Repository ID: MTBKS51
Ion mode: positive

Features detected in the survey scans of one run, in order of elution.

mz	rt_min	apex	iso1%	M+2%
373.062	4.98	4.1e1	-	-
327.064	4.99	6.8e1	-	-
531.102	4.99	6.3e1	-	-
343.109	5.01	4.1e1	-	-
1181.285	5.01	5.7e1	-	-
209.151	5.02	6.8e1	-	-
371.200	5.02	5.2e1	-	-
1182.289	5.04	4.1e1	-	-
718.258	5.05	6.3e1	-	-
538.219	5.06	7.7e1	-	-
493.170	5.06	4.5e1	-	-
102.013	5.06	4.2e1	-	-
130.006	5.09	5.3e1	-	-
573.261	5.10	9.6e1	45	-
573.256	5.11	9.9e1	44	-
207.134	5.11	6.9e1	-	-
559.190	5.12	1.2e2	33	-
541.180	5.12	9.6e1	27	28
317.044	5.12	6.2e1	-	-
576.215	5.12	5.5e1	-	-
809.265	5.12	3.8e1	-	-
191.139	5.12	1.0e2	-	-
133.096	5.13	4.7e1	-	-
164.068	5.13	4.6e1	-	-
371.194	5.13	4.4e1	-	-
182.078	5.14	1.1e2	-	-
648.110	5.14	4.6e1	-	-
335.152	5.16	5.9e1	-	-
154.989	5.16	3.8e1	-	-
207.063	5.17	8.7e1	-	-
437.055	5.20	8.1e1	41	-
209.149	5.20	7.2e1	-	-
188.106	5.21	5.8e1	-	-
518.027	5.21	4.5e1	-	-
400.136	5.22	5.4e1	-	-
124.111	5.22	4.6e1	-	-
1549.400	5.22	4.1e1	75	-
664.280	5.23	6.0e1	-	-
207.060	5.26	6.1e1	-	-
502.154	5.26	4.4e1	-	-
502.161	5.27	5.7e1	-	-
472.147	5.28	7.5e1	-	-
335.052	5.29	5.2e1	-	-
799.289	5.30	4.4e1	49	-
747.311	5.32	1.2e2	44	-
487.117	5.32	5.2e1	47	-
617.247	5.32	4.9e1	-	-
662.265	5.32	4.1e1	-	-
191.138	5.33	4.4e1	-	-
839.319	5.34	1.3e2	54	-
823.324	5.34	9.4e1	54	51
388.149	5.34	5.8e1	-	-
783.294	5.34	4.6e1	-	-
700.253	5.35	4.8e1	-	-
642.241	5.36	8.4e1	43	23
128.949	5.36	7.6e1	-	-
841.316	5.36	3.7e1	-	-
502.161	5.40	1.5e2	-	-
541.176	5.40	1.1e2	-	-
130.006	5.40	7.0e1	-	-
441.072	5.40	4.6e1	-	-
161.094	5.40	4.2e1	-	-
404.179	5.40	4.9e1	-	-
411.113	5.41	4.1e1	-	-
1202.373	5.42	3.7e1	-	-
662.268	5.45	7.6e1	-	-
186.954	5.47	7.4e1	-	-
207.063	5.47	6.1e1	-	-
871.316	5.52	5.6e1	-	-
335.155	5.52	5.0e1	-	-
871.302	5.53	5.2e1	-	-
575.159	5.55	6.1e1	-	-
335.150	5.55	5.1e1	-	-
182.078	5.55	4.2e1	-	-
102.012	5.57	5.0e1	-	-
209.147	5.61	4.7e1	-	-
413.133	5.70	4.3e1	-	-
665.268	5.72	1.2e2	47	-
647.099	5.72	4.5e1	-	-
510.107	5.72	3.7e1	-	-
592.172	5.72	7.4e1	51	-
777.321	5.72	6.5e1	-	-
603.269	5.73	9.0e1	45	-
191.139	5.73	6.9e1	-	-
351.098	5.73	5.7e1	-	-
617.129	5.73	3.8e1	-	-
457.196	5.74	1.3e2	-	-
111.016	5.74	7.1e1	-	-
809.305	5.75	1.3e2	58	-
207.061	5.75	9.3e1	-	-
747.309	5.75	4.3e1	43	-
102.015	5.75	4.2e1	-	-
309.220	5.76	7.4e1	-	-
810.320	5.76	4.7e1	-	-
111.978	5.76	3.8e1	-	-
154.989	5.77	3.9e1	-	-
209.149	5.78	6.9e1	-	-
647.110	5.78	3.9e1	-	-
191.137	5.82	7.0e1	-	-
439.184	5.83	8.3e1	-	-
335.054	5.84	4.9e1	-	-
191.141	5.84	4.9e1	-	-
414.151	5.90	1.3e2	24	-
837.336	5.90	1.2e2	51	-
434.063	5.90	1.1e2	-	-
478.111	5.90	8.2e1	-	-
838.332	5.90	6.5e1	-	-
891.271	5.90	5.3e1	-	-
436.097	5.90	5.2e1	-	-
766.135	5.90	5.2e1	-	-
170.097	5.90	3.8e1	-	-
1009.156	5.90	3.7e1	-	-
202.122	5.91	1.6e2	-	-
252.105	5.91	1.4e2	-	-
837.343	5.91	1.1e2	58	-
434.068	5.91	9.6e1	-	-
714.269	5.91	7.5e1	54	-
453.069	5.91	7.0e1	-	-
502.071	5.91	6.9e1	-	-
955.225	5.91	6.2e1	-	-
524.129	5.91	6.1e1	-	-
516.057	5.91	6.0e1	-	-
899.237	5.92	4.8e1	-	-
531.032	5.92	4.5e1	-	-
452.075	5.93	1.4e2	-	-
474.153	5.93	8.9e1	32	-
454.073	5.93	3.8e1	-	-
474.146	5.94	6.9e1	41	-
420.136	5.94	6.5e1	-	-
335.053	5.94	4.4e1	-	-
534.028	5.94	1.0e2	-	-
619.262	5.95	8.7e1	-	-
369.109	5.98	6.4e1	-	-
102.014	5.98	4.4e1	-	-
325.101	6.00	5.2e1	-	-
635.259	6.01	7.7e1	37	-
186.953	6.02	7.8e1	-	-
113.962	6.08	1.2e2	-	-
102.012	6.10	5.3e1	-	-
544.197	6.11	7.5e1	-	-
186.955	6.15	7.1e1	-	-
823.318	6.16	5.9e1	-	-
575.166	6.17	5.5e1	-	-
535.169	6.17	3.7e1	-	-
503.315	6.27	3.9e1	-	-
154.988	6.28	4.4e1	-	-
335.053	6.29	5.6e1	-	-
209.149	6.30	5.2e1	-	-
503.307	6.31	4.4e1	-	-
805.316	6.31	4.1e1	-	-
597.112	6.33	8.8e1	-	-
507.175	6.33	5.3e1	-	-
560.222	6.33	4.8e1	-	-
805.306	6.33	4.3e1	-	-
481.192	6.33	3.8e1	-	-
596.106	6.34	1.3e2	-	-
191.138	6.34	1.2e2	-	-
209.151	6.34	4.7e1	-	-
421.174	6.35	6.2e1	-	-
567.156	6.35	6.1e1	-	-
141.954	6.35	5.9e1	-	-
507.177	6.38	4.3e1	-	-
677.273	6.39	4.5e1	-	-
526.193	6.40	6.4e1	-	-
642.227	6.44	5.7e1	-	-
369.109	6.45	1.5e2	21	-
647.169	6.51	4.2e1	-	-
158.000	6.54	1.1e2	-	-
647.193	6.55	4.3e1	-	-
111.981	6.55	3.9e1	-	-
130.006	6.59	7.7e1	-	-
154.987	6.65	4.4e1	-	-
102.012	6.72	5.3e1	-	-
149.951	6.72	4.1e1	-	-
154.986	6.77	4.4e1	-	-
102.009	6.90	4.4e1	-	-
111.981	6.93	4.9e1	-	-
186.952	7.01	7.0e1	-	-
154.986	7.06	4.3e1	-	-
141.957	7.07	7.4e1	-	-
111.983	7.15	3.9e1	-	-
149.949	7.16	3.9e1	-	-
111.981	7.19	4.2e1	-	-
102.012	7.20	4.9e1	-	-
130.964	7.20	1.0e2	-	-
154.985	7.20	5.0e1	-	-
130.006	7.29	8.2e1	-	-
149.948	7.29	3.8e1	-	-
169.975	7.33	4.2e1	-	-
186.954	7.42	9.0e1	-	-
141.958	7.61	7.5e1	-	-
154.987	7.63	4.8e1	-	-
111.982	7.63	4.6e1	-	-
102.012	7.68	5.2e1	-	-
141.955	7.70	5.9e1	-	-
111.983	7.75	3.9e1	-	-
158.000	7.76	1.1e2	-	-
111.980	7.76	4.6e1	-	-
154.989	7.79	4.5e1	-	-
149.951	7.86	4.1e1	-	-
